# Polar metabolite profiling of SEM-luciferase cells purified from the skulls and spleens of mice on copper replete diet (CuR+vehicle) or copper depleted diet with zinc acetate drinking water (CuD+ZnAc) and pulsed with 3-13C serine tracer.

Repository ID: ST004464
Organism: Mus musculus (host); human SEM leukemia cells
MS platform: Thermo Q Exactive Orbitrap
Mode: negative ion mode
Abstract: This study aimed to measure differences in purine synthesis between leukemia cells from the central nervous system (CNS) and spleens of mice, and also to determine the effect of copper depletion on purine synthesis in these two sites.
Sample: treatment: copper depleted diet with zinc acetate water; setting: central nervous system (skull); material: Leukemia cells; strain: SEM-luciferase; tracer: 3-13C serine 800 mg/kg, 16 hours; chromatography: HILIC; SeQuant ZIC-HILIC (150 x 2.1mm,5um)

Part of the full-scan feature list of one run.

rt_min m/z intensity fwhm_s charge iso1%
2.87 289.954 1.2e7 17 1 15
2.87 94.981 1.2e7 11 - -
2.87 135.986 1.0e7 21 - -
2.89 228.951 6.8e7 24 1 5
2.89 229.959 1.4e7 47 1 8
2.91 126.968 4.0e7 10 - -
2.91 154.985 8.3e6 13 - -
2.91 108.975 4.8e6 32 - -
2.91 123.986 4.4e6 54 - -
2.91 151.964 4.3e6 22 - -
2.93 410.961 2.4e7 16 1 14
2.93 124.994 1.7e7 21 1 10
2.93 319.970 1.3e7 18 - -
2.93 416.948 7.3e6 21 - -
2.93 164.018 6.0e6 29 - -
2.93 106.041 6.0e6 5 - -
2.93 167.005 5.6e6 7 - -
2.93 181.992 4.8e6 6 - -
2.93 138.002 4.7e6 5 - -
2.93 335.017 4.5e6 7 - -
2.93 141.955 4.3e6 22 - -
2.93 138.968 3.9e6 61 - -
2.93 150.986 3.4e6 21 - -
2.95 82.996 1.6e7 33 - -
2.97 153.007 8.9e6 18 - -
2.97 109.983 3.7e6 17 - -
2.99 107.991 2.8e7 65 - -
2.99 155.976 8.9e6 42 - -
2.99 814.921 3.5e6 29 - -
3.01 152.989 1.9e8 106 - -
3.01 110.991 1.8e8 84 1 7
3.01 168.984 3.7e7 84 - -
3.01 822.914 1.3e7 32 - -
3.01 154.985 1.2e7 13 - -
3.01 290.980 3.7e6 18 - -
3.04 122.991 7.3e7 11 - -
3.06 185.969 7.7e6 74 - -
3.06 823.917 5.6e6 18 - -
3.10 122.991 7.3e7 5 - -
3.10 111.986 3.8e6 36 - -
3.12 124.994 1.6e7 53 - -
3.16 153.992 1.0e7 28 - -
3.16 813.926 4.4e6 26 - -
3.18 257.868 6.2e6 6 - -
3.18 226.010 4.2e6 34 - -
3.18 243.985 3.7e6 31 - -
3.18 257.956 3.3e6 32 - -
3.20 520.964 5.3e6 15 - -
3.20 824.912 4.3e6 28 - -
3.20 212.018 4.1e6 13 - -
3.22 174.984 4.9e6 31 - -
3.25 196.979 6.6e7 102 2 15
3.25 244.974 1.4e7 99 - -
3.25 234.985 5.5e6 54 - -
3.25 98.991 4.3e6 57 - -
3.25 241.975 3.2e6 21 - -
3.27 228.008 3.5e6 34 - -
3.29 129.020 7.9e6 14 - -
3.29 305.971 7.5e6 102 - -
3.31 203.995 1.2e7 101 - -
3.31 151.981 9.4e6 39 - -
3.33 242.982 2.6e7 103 - -
3.33 170.995 1.7e7 103 - -
3.33 154.985 1.1e7 39 - -
3.33 123.994 6.2e6 94 - -
3.33 201.021 5.7e6 55 - -
3.35 172.023 1.4e7 101 - -
3.35 153.992 9.8e6 79 - -
3.35 177.979 5.2e6 14 - -
3.35 154.994 3.4e6 31 - -
3.35 219.983 3.4e6 47 - -
3.35 92.998 3.3e6 61 - -
3.37 216.979 1.6e7 105 - -
3.37 257.868 6.3e6 11 - -
3.37 258.091 4.2e6 8 - -
3.39 350.976 3.0e8 106 1 15
3.39 812.924 1.1e7 31 - -
3.41 126.968 1.2e7 10 - -
3.41 258.000 1.2e7 105 - -
3.41 124.987 4.4e6 65 - -
3.43 201.002 1.0e7 101 - -
3.43 162.002 8.5e6 100 - -
3.45 205.987 4.4e7 105 - -
3.45 230.982 1.3e7 102 - -
3.45 274.980 1.3e7 95 - -
3.48 139.990 4.0e7 34 1 9
3.48 135.986 9.1e6 61 - -
3.48 353.975 5.9e6 37 - -
3.48 256.974 5.5e6 41 - -
3.48 154.996 3.9e6 53 - -
3.48 618.957 3.5e6 46 - -
3.50 188.984 4.7e6 52 - -
3.52 273.977 7.9e7 106 - -
3.52 260.981 4.8e7 105 - -
3.52 261.974 9.7e6 59 - -
3.52 246.985 4.5e6 102 - -
3.52 257.952 4.3e6 14 - -
3.56 138.986 5.6e8 79 1 7
3.56 229.987 2.3e8 106 1 14
3.56 169.992 2.2e8 106 - -
